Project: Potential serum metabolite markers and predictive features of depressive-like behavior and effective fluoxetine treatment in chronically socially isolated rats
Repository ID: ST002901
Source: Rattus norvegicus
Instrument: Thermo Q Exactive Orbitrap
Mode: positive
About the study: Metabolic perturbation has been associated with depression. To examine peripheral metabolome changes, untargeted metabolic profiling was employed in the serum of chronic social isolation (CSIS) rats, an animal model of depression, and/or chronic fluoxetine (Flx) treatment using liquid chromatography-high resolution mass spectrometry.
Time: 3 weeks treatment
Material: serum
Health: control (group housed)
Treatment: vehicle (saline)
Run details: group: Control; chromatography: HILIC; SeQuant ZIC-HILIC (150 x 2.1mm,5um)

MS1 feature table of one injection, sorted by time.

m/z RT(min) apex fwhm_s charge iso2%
112.087 16.13 4.0e5 16 - -
117.076 16.13 3.7e5 16 - -
82.052 16.13 3.3e5 16 - -
333.127 16.13 2.9e5 16 1 -
114.091 16.13 2.8e5 278 - -
139.050 16.13 2.1e5 16 - -
320.156 16.13 2.0e5 13 - -
256.001 16.13 1.9e5 16 - -
117.082 16.13 1.8e5 13 - -
224.051 16.13 1.5e5 16 - -
134.071 16.13 1.3e5 16 - -
365.064 16.13 1.2e5 16 - -
107.060 16.13 1.0e5 16 - -
256.299 16.13 8.8e4 370 - -
224.139 16.13 7.7e4 13 - -
120.095 16.13 7.7e4 13 - -
333.115 16.13 7.4e4 16 - -
102.071 16.13 6.5e4 13 - -
171.138 16.13 6.0e4 145 - -
194.032 16.13 6.0e4 16 - -
139.086 16.13 5.7e4 20 - -
226.164 16.13 5.2e4 23 - -
121.039 16.13 5.0e4 23 - -
172.152 16.13 4.9e4 43 - -
159.112 16.13 4.7e4 26 - -
374.076 16.13 4.6e4 13 - -
391.283 16.13 4.5e4 26 - -
251.185 16.13 4.4e4 123 - -
148.096 16.13 3.8e4 53 - -
240.028 16.13 3.7e4 13 - -
270.017 16.13 3.3e4 20 - -
137.071 16.13 3.1e4 132 - -
71.013 16.13 2.7e4 49 - -
133.032 16.13 2.6e4 136 - -
222.085 16.13 2.5e4 33 - -
238.067 16.13 2.4e4 30 - -
132.102 16.18 1.4e6 46 - -
156.082 16.18 7.4e5 16 - -
187.069 16.18 6.4e5 20 - -
83.058 16.18 5.2e5 29 - -
111.055 16.18 4.8e5 20 1 -
60.045 16.18 3.3e5 30 - -
156.066 16.18 2.4e5 13 - -
218.149 16.18 1.8e5 20 - -
156.098 16.18 1.3e5 13 - -
156.056 16.18 1.2e5 13 - -
156.052 16.18 1.2e5 13 - -
167.092 16.18 1.1e5 16 - -
118.066 16.18 1.1e5 16 - -
342.138 16.18 8.9e4 13 - -
155.118 16.18 8.7e4 763 - -
83.052 16.18 7.9e4 16 - -
284.330 16.18 4.6e4 162 - -
136.087 16.18 3.4e4 16 - -
279.154 16.18 3.0e4 16 - -
90.055 16.24 1.3e6 16 - -
105.042 16.24 6.1e5 20 - -
200.040 16.24 5.4e5 23 - -
61.040 16.24 5.1e5 13 - -
72.081 16.24 3.6e5 16 - -
377.091 16.24 7.8e4 20 - -
289.150 16.24 7.3e4 16 - -
296.115 16.24 6.9e4 17 - -
355.109 16.24 6.6e4 13 - -
123.091 16.24 3.5e4 39 - -
232.112 16.24 3.4e4 132 - -
182.009 16.24 3.2e4 50 - -
144.081 16.24 2.5e4 132 - -
178.086 16.24 2.5e4 69 - -
68.049 16.24 2.4e4 149 - -
151.031 16.24 1.9e4 46 - -
262.139 16.29 1.8e5 13 - -
133.063 16.29 2.6e4 50 - -
70.065 16.35 3.4e5 26 1 -
144.102 16.35 2.5e5 20 - -
116.107 16.35 1.4e5 23 - -
98.096 16.35 4.3e4 13 - -
126.091 16.35 3.4e4 69 - -
139.123 16.35 2.5e4 53 - -
546.351 16.35 2.1e4 60 - -
84.081 16.40 9.7e5 16 - -
72.081 16.40 3.0e5 16 - -
223.143 16.40 1.4e5 20 - -
236.083 16.40 3.4e4 186 - -
125.986 16.40 3.1e4 66 - -
145.985 16.40 3.0e4 26 - -
154.049 16.40 2.8e4 33 - -
151.086 16.40 2.2e4 26 - -
175.109 16.46 9.3e5 16 - -
175.129 16.46 7.9e5 16 - -
175.107 16.46 4.3e5 13 - -
371.211 16.46 4.1e5 20 - -
60.045 16.46 2.9e5 23 - -
175.057 16.46 1.9e5 10 - -
122.084 16.46 1.7e5 16 - -
167.104 16.46 1.6e5 20 - -
275.043 16.46 1.5e5 16 - -
207.109 16.46 9.2e4 16 - -
180.073 16.46 7.7e4 16 - -
83.041 16.46 6.7e4 33 - -
857.171 16.46 6.6e4 13 - -
243.093 16.46 6.2e4 13 - -
83.081 16.46 5.3e4 16 - -
140.081 16.46 4.4e4 26 - -
213.074 16.46 3.9e4 16 - -
77.070 16.46 3.8e4 165 - -
75.075 16.46 3.6e4 13 - -
77.091 16.46 2.5e4 63 - -
523.341 16.51 1.0e6 13 1 -
184.123 16.51 7.0e5 13 - -
359.238 16.51 6.6e5 13 - -
114.102 16.51 5.7e5 13 - -
697.452 16.51 4.7e5 13 1 -
157.108 16.51 4.0e5 13 - -
159.095 16.51 3.1e5 13 - -
131.129 16.51 3.0e5 13 - -
138.105 16.51 2.2e5 13 - -
179.089 16.51 2.0e5 16 - -
184.129 16.51 1.9e5 13 - -
403.149 16.51 1.5e5 13 - -
533.349 16.51 1.4e5 13 - -
87.078 16.51 1.2e5 13 - -
292.197 16.51 1.1e5 13 - -
270.064 16.51 9.8e4 13 - -
857.124 16.51 9.6e4 16 - -
156.138 16.51 7.4e4 43 - -
115.086 16.51 7.3e4 16 - -
141.066 16.51 4.8e4 162 - -
105.044 16.51 2.6e4 30 - -
68.045 16.51 2.5e4 33 - -
252.134 16.57 1.4e5 13 - -
167.998 16.57 2.6e4 30 - -
126.102 16.62 5.9e5 16 - -
153.066 16.62 5.5e5 16 - -
204.134 16.62 3.3e5 13 - -
171.090 16.62 2.9e5 16 - -
125.071 16.62 1.7e5 23 - -
83.052 16.62 8.0e4 26 - -
274.186 16.62 6.2e4 26 - -
146.117 16.62 3.2e4 26 - -
75.063 16.62 1.9e4 23 - -
109.076 16.68 2.3e5 16 - -
170.085 16.68 2.0e5 13 - -
219.082 16.68 1.6e5 30 - -
96.068 16.68 7.5e4 13 - -
153.033 16.68 2.5e4 13 - -
88.075 16.73 1.2e6 69 - -
61.040 16.73 5.2e5 53 - -
60.056 16.73 3.1e5 23 - -
140.069 16.73 3.8e4 30 - -
156.076 16.79 1.2e6 26 - -
221.149 16.79 8.7e5 13 - -
209.128 16.79 8.0e5 13 - -
179.128 16.79 7.0e5 17 2 -
242.641 16.79 3.7e5 13 - -
337.170 16.79 3.3e5 23 1 -
101.079 16.79 2.7e5 292 - -
178.058 16.79 7.4e4 33 - -
130.090 16.84 1.0e6 13 1 60
83.063 16.84 4.9e5 30 - -
227.113 16.84 4.7e5 13 - -
357.248 16.84 3.5e5 17 - -
60.045 16.84 2.9e5 40 - -
61.029 16.84 1.8e5 166 - -
74.023 16.84 1.4e5 17 - -
160.097 16.84 1.2e5 99 - -
142.086 16.84 7.7e4 66 - -
85.067 16.84 6.4e4 74 - -
128.082 16.84 4.3e4 70 - -
91.095 16.84 3.4e4 315 - -
760.578 16.84 3.2e4 40 - -
518.320 16.84 3.0e4 47 - -
73.084 16.84 2.7e4 166 - -
191.076 16.90 1.4e6 17 1 -
90.055 16.90 1.1e6 13 - -
64.016 16.90 9.3e5 76 - -
169.094 16.90 9.0e5 17 - -
112.075 16.90 8.3e5 13 - -
154.123 16.90 5.5e5 13 - -
90.094 16.90 5.0e5 13 - -
347.136 16.90 4.5e5 17 - -
101.107 16.90 4.5e5 13 - -
102.091 16.90 4.0e5 23 - -
359.163 16.90 3.1e5 17 - -
111.091 16.90 2.5e5 17 - -
136.100 16.90 2.5e5 13 - -
247.037 16.90 2.5e5 20 - -
315.199 16.90 2.1e5 17 - -
399.143 16.90 1.8e5 20 - -
369.248 16.90 1.8e5 17 - -
154.130 16.90 1.6e5 13 - -
301.231 16.90 1.3e5 13 - -
113.059 16.90 1.1e5 20 - -
85.065 16.90 1.1e5 17 - -
369.118 16.90 1.0e5 17 - -
315.187 16.90 9.9e4 13 - -
527.250 16.90 9.6e4 17 - -
171.112 16.90 8.7e4 17 - -
279.154 16.90 8.6e4 33 - -
83.069 16.90 8.2e4 40 - -
215.087 16.90 8.2e4 17 - -
242.058 16.90 8.0e4 13 - -
337.181 16.90 7.9e4 20 - -
85.077 16.90 7.7e4 20 - -
106.065 16.90 7.5e4 13 - -
331.164 16.90 7.3e4 13 - -
493.241 16.90 5.3e4 17 - -
181.059 16.90 5.2e4 96 - -
207.051 16.90 4.8e4 13 - -
808.581 16.90 4.6e4 33 - -
82.065 16.90 4.5e4 23 - -
209.138 16.90 4.2e4 67 - -
783.568 16.90 3.9e4 30 - -
521.342 16.90 3.7e4 23 - -
318.128 16.90 3.0e4 63 - -
132.102 16.95 1.1e6 77 - -
524.370 16.95 2.2e5 33 1 -
147.092 16.95 1.4e5 17 - -
184.108 16.95 1.3e5 10 - -
168.038 16.95 6.5e4 40 - -
537.205 16.95 5.1e4 13 - -
231.065 16.95 5.0e4 17 - -
126.066 16.95 4.8e4 170 - -
180.086 16.95 4.2e4 57 - -
127.086 16.95 3.8e4 144 - -
208.060 16.95 3.8e4 264 - -
189.135 16.95 3.8e4 43 - -
170.128 16.95 3.8e4 87 - -
328.320 16.95 3.4e4 182 - -
134.071 16.95 3.2e4 30 - -
74.060 17.01 4.8e5 43 - -
209.054 17.01 8.0e4 574 - -
83.053 17.01 6.9e4 37 - -
178.122 17.01 5.3e4 80 - -
546.352 17.01 3.8e4 37 - -
147.076 17.01 3.7e4 33 - -
182.009 17.01 3.3e4 57 - -
203.150 17.01 3.2e4 26 - -
254.094 17.01 2.4e4 63 - -
90.055 17.06 1.0e6 20 - -
128.070 17.06 7.1e5 17 - -
144.982 17.06 7.0e5 33 - -
205.154 17.06 6.9e5 17 - -
114.066 17.06 5.1e5 83 - -
123.594 17.06 3.4e5 17 - -
247.178 17.06 7.0e4 13 - -
123.091 17.06 6.4e4 33 - -
117.102 17.06 5.5e4 13 - -
351.211 17.06 4.0e4 13 - -
138.054 17.06 3.7e4 20 - -
164.067 17.06 3.0e4 84 - -
263.111 17.12 1.4e5 13 - -
121.068 17.12 1.2e5 10 - -
204.134 17.17 5.3e5 13 - -
226.116 17.17 3.1e5 13 - -
188.115 17.17 9.6e4 13 - -
279.202 17.17 6.5e4 17 - -
301.136 17.17 2.0e4 20 - -
141.102 17.23 4.8e4 20 - -
139.086 17.23 4.1e4 27 - -
68.049 17.23 3.2e4 67 - -
140.107 17.23 3.1e4 71 - -
99.092 17.23 2.3e4 201 - -
134.060 17.23 2.2e4 43 - -
94.062 17.23 2.2e4 174 - -
265.186 17.29 1.0e6 13 1 -
164.074 17.29 9.1e5 13 - -
128.070 17.29 7.1e5 37 1 -
177.061 17.29 6.0e5 23 1 -
102.055 17.29 5.2e5 20 1 -
190.157 17.29 5.0e5 13 - -
144.138 17.29 4.3e5 13 - -
155.079 17.29 4.1e5 13 - -
134.094 17.29 3.7e5 13 - -
233.021 17.29 2.0e5 13 - -
97.076 17.29 1.4e5 20 - -
319.105 17.29 1.4e5 13 - -
117.067 17.29 1.1e5 13 - -
60.081 17.29 1.0e5 33 - -
150.058 17.29 9.1e4 164 - -
309.151 17.29 8.0e4 17 - -
287.168 17.29 8.0e4 13 - -
341.087 17.29 6.7e4 17 - -
228.170 17.29 6.4e4 13 - -
451.195 17.29 6.1e4 13 - -
203.223 17.29 5.0e4 100 - -
201.072 17.29 4.4e4 33 - -
258.075 17.29 4.1e4 13 - -
137.082 17.29 3.9e4 37 - -
157.097 17.29 3.2e4 40 - -
143.081 17.29 2.8e4 201 - -
167.089 17.29 2.6e4 20 - -
163.133 17.29 2.4e4 265 - -
156.072 17.29 2.4e4 47 - -
202.144 17.29 2.3e4 30 - -
167.106 17.29 2.3e4 40 - -
105.044 17.29 2.0e4 60 - -
174.112 17.29 1.9e4 67 - -
236.164 17.29 1.9e4 40 - -
331.132 17.34 1.2e5 17 - -
187.181 17.34 6.4e4 13 - -
211.141 17.34 5.4e4 17 - -
192.062 17.34 3.6e4 50 - -
92.110 17.34 2.1e4 107 - -
244.129 17.40 7.2e5 13 1 -
153.113 17.40 2.9e5 17 - -
133.105 17.40 7.2e4 164 - -
159.113 17.40 3.7e4 37 - -
255.003 17.40 3.3e4 20 - -
138.102 17.45 2.4e4 17 - -
164.092 17.45 2.4e4 47 - -
60.056 17.51 3.2e5 255 - -
213.098 17.51 7.5e4 13 - -
139.123 17.51 1.9e4 235 - -
88.076 17.56 1.2e6 44 - -
144.982 17.56 7.9e5 40 - -
74.060 17.56 5.1e5 44 1 -
195.160 17.56 1.1e5 20 - -
178.071 17.56 6.5e4 247 - -
153.033 17.56 2.6e4 171 - -
200.040 17.56 2.4e4 17 - -
238.089 17.56 2.4e4 13 - -
152.036 17.56 2.3e4 57 - -
130.122 17.56 1.9e4 245 - -
284.135 17.62 4.0e4 13 - -
260.171 17.62 3.4e4 17 - -
239.096 17.62 2.0e4 171 - -
183.010 17.67 2.2e4 20 - -
163.107 17.73 3.5e5 13 - -
170.165 17.73 1.6e5 13 - -
145.097 17.73 3.5e4 40 - -
100.079 17.79 3.0e4 30 - -
128.070 17.84 5.3e5 14 - -
81.047 17.84 3.3e4 67 - -
71.013 17.84 1.8e4 40 - -
151.625 17.90 4.5e5 14 2 -
246.156 17.90 4.8e4 14 - -
189.134 17.96 2.1e5 17 - -
295.149 17.96 1.5e5 24 1 -
145.133 17.96 2.7e4 14 - -
317.131 17.96 2.4e4 17 - -
172.058 17.96 1.9e4 124 - -
77.091 18.01 2.0e4 87 - -
184.144 18.07 1.9e4 138 - -
331.147 18.13 7.4e5 14 1 -
232.140 18.13 5.7e5 14 - -
291.154 18.13 5.0e5 14 - -
128.070 18.13 4.8e5 117 - -
84.057 18.13 4.0e5 37 - -
353.129 18.13 1.4e5 14 - -
276.166 18.13 9.3e4 14 - -
273.144 18.13 8.8e4 14 - -
189.073 18.13 5.8e4 77 - -
189.123 18.13 4.9e4 10 - -
83.081 18.13 4.4e4 34 - -
153.011 18.13 3.9e4 524 - -
136.048 18.13 2.4e4 74 - -
105.070 18.13 2.0e4 87 - -
169.097 18.13 1.8e4 84 - -
241.082 18.13 1.8e4 111 - -
90.055 18.18 9.8e5 40 - -
139.098 18.18 4.2e5 17 1 -
122.071 18.18 5.0e4 20 - -
123.091 18.18 3.9e4 57 - -
100.079 18.29 2.9e4 87 - -
201.991 18.29 2.4e4 155 - -
137.987 18.35 2.9e4 161 - -
164.920 18.35 2.8e4 131 - -
225.196 18.35 2.0e4 148 - -
277.200 18.35 1.9e4 184 - -
84.081 18.41 1.0e6 57 - -
116.070 18.41 9.9e5 188 - -
144.982 18.41 7.9e5 54 - -
74.060 18.41 4.8e5 70 - -
141.113 18.41 2.7e5 60 - -
325.160 18.41 6.0e4 13 - -
136.075 18.41 5.6e4 686 - -
88.050 18.41 4.3e4 568 - -
362.180 18.41 2.5e4 141 - -
238.089 18.41 2.1e4 43 - -
248.160 18.46 8.9e4 13 - -
114.066 18.52 3.9e5 23 - -
161.128 18.52 9.8e4 17 - -
204.134 18.52 3.4e4 13 - -
206.152 18.57 7.1e5 23 2 -
246.156 18.57 3.9e4 13 - -
148.097 18.57 3.1e4 319 - -
262.151 18.63 3.6e4 13 - -
156.149 18.68 1.7e5 17 - -
172.144 18.68 3.5e4 57 - -
208.133 18.68 1.8e4 128 - -
84.081 18.74 9.3e5 20 - -
132.102 18.74 8.7e5 20 - -
130.134 18.74 2.6e5 13 - -
113.107 18.74 5.8e4 20 - -
275.171 18.74 5.2e4 10 - -
126.102 18.79 6.9e5 17 - -
117.138 18.79 3.9e5 27 1 -
83.058 18.79 3.2e5 64 - -
109.076 18.79 1.6e5 17 - -
